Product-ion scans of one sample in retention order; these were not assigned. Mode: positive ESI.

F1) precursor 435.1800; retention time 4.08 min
dominant (>50%): [435.1750]
minor (4-15%): [399.1989]
trace (<4%): [290.2112; 267.1193; 307.8116; 311.2047; 126.0074; 129.9340; 130.1085]

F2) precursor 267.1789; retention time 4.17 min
dominant (>50%): [267.1786]
major (15-50%): [207.1466; 83.0217]
minor (4-15%): [225.1122; 249.1119]
trace (<4%): [56.9219]

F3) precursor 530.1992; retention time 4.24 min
dominant (>50%): [443.1426]
major (15-50%): [172.9423; 425.1294; 190.9537; 195.9582; 213.9693]
minor (4-15%): [407.1196; 230.1950; 129.0786; 66.0417]

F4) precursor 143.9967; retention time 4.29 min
dominant (>50%): [122.0191; 84.9597]
major (15-50%): [120.0235; 97.0076; 102.9701]
minor (4-15%): [88.0231; 79.0181; 120.9808; 60.9580; 121.9659]

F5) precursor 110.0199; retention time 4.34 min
dominant (>50%): [87.0040]
major (15-50%): [96.0092]
minor (4-15%): [67.0546; 81.0700]
trace (<4%): [55.0547; 77.9989; 72.9372]

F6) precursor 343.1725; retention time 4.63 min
dominant (>50%): [343.1728]
major (15-50%): [112.0995; 297.1675]
minor (4-15%): [196.1590]

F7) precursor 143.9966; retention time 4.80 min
dominant (>50%): [122.0191; 121.9660; 84.9597]
major (15-50%): [79.0179; 120.0234; 88.0231; 97.0075; 102.9702]
minor (4-15%): [62.9294; 120.9806]

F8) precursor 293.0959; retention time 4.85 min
dominant (>50%): [160.0604; 132.0654]
minor (4-15%): [114.0549; 86.0602]

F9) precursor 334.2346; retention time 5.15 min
dominant (>50%): [334.2341]
major (15-50%): [316.2630]
minor (4-15%): [65.8767; 94.5496; 93.7030; 63.8194]

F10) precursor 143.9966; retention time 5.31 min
dominant (>50%): [122.0191; 121.9660; 84.9597]
major (15-50%): [79.0179; 88.0232; 120.0235; 97.0074; 62.9293; 102.9702]
minor (4-15%): [120.9648]

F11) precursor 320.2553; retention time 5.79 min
dominant (>50%): [320.2560]
minor (4-15%): [107.0490; 81.9851; 167.1736; 166.1488; 58.0653; 54.9857]

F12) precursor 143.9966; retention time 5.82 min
dominant (>50%): [121.9660; 122.0191; 84.9596]
major (15-50%): [79.0180; 88.0231; 62.9294; 97.0076; 120.0237]
minor (4-15%): [60.9580; 120.9647]

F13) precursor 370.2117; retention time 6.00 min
dominant (>50%): [370.2110]
major (15-50%): [334.2346]
minor (4-15%): [194.1154; 242.0936; 109.0326; 54.0405]

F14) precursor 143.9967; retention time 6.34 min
dominant (>50%): [121.9661; 79.0180]
major (15-50%): [122.0192; 88.0231; 84.9598]
minor (4-15%): [62.9294; 120.0237; 103.9556; 102.9702; 60.9581]

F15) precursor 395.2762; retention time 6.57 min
dominant (>50%): [395.2760]
minor (4-15%): [348.8046; 178.9213; 338.7164; 225.9229]

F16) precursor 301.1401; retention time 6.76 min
dominant (>50%): [112.0994; 301.1404]
major (15-50%): [70.0654]
minor (4-15%): [72.9372; 90.9476; 116.9506; 243.0058; 99.0913; 71.9296; 97.0758]

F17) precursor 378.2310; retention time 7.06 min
dominant (>50%): [355.2160]
major (15-50%): [373.2273]
minor (4-15%): [337.2072; 376.6911; 108.1368; 208.0020; 239.1856; 145.8648; 356.9345; 148.9351]

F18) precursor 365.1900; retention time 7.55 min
dominant (>50%): [301.1454; 319.1566]
major (15-50%): [281.1193; 299.1291; 279.1030]
minor (4-15%): [283.1343; 337.1675; 320.1620]
trace (<4%): [263.0961; 72.9373]

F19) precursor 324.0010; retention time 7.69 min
dominant (>50%): [264.9876]
major (15-50%): [324.0007; 198.9537; 212.9697]
minor (4-15%): [196.9977; 239.0085; 158.9587; 181.9511; 107.0580; 281.9909]

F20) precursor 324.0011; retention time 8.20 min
dominant (>50%): [264.9881]
major (15-50%): [198.9534; 212.9696; 158.9590; 324.0014; 181.9498]
minor (4-15%): [196.9979; 239.0096; 281.9895; 80.9481]

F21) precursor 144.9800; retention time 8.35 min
dominant (>50%): [121.9660]
major (15-50%): [62.9294]
minor (4-15%): [103.9555; 144.9819]

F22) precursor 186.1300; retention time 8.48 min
dominant (>50%): [186.1276]
major (15-50%): [88.0216; 122.9644]
minor (4-15%): [157.0901]
trace (<4%): [50.9900]

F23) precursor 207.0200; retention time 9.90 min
dominant (>50%): [115.9640]
major (15-50%): [133.9746]
minor (4-15%): [184.0020; 116.9716; 165.9905]
trace (<4%): [156.9910]

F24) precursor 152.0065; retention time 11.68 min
dominant (>50%): [88.0043; 97.0097]
major (15-50%): [115.9639; 89.0021; 100.0138]
minor (4-15%): [92.0860]

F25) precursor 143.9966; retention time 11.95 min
dominant (>50%): [79.0180; 88.0231; 121.9660; 84.9597]
major (15-50%): [122.0191; 120.9648; 56.9652; 70.0128; 102.9702]
minor (4-15%): [62.9294]

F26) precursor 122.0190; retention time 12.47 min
dominant (>50%): [122.0191]
major (15-50%): [97.0076]
minor (4-15%): [99.0032; 78.9971]
trace (<4%): [84.9596; 62.9294; 60.9868; 80.9451; 104.0090; 102.9705]

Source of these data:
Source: Homo sapiens
Instrument: Q Exactive
Sample: method: C18 positive mode Q Exactive; time: Visit1; clinical group: sleep deprivation; material: blood plasma; extract: methanol-water (4:1); sampling clock time: 17:20
Study: ONR Primary - Human-Plasma
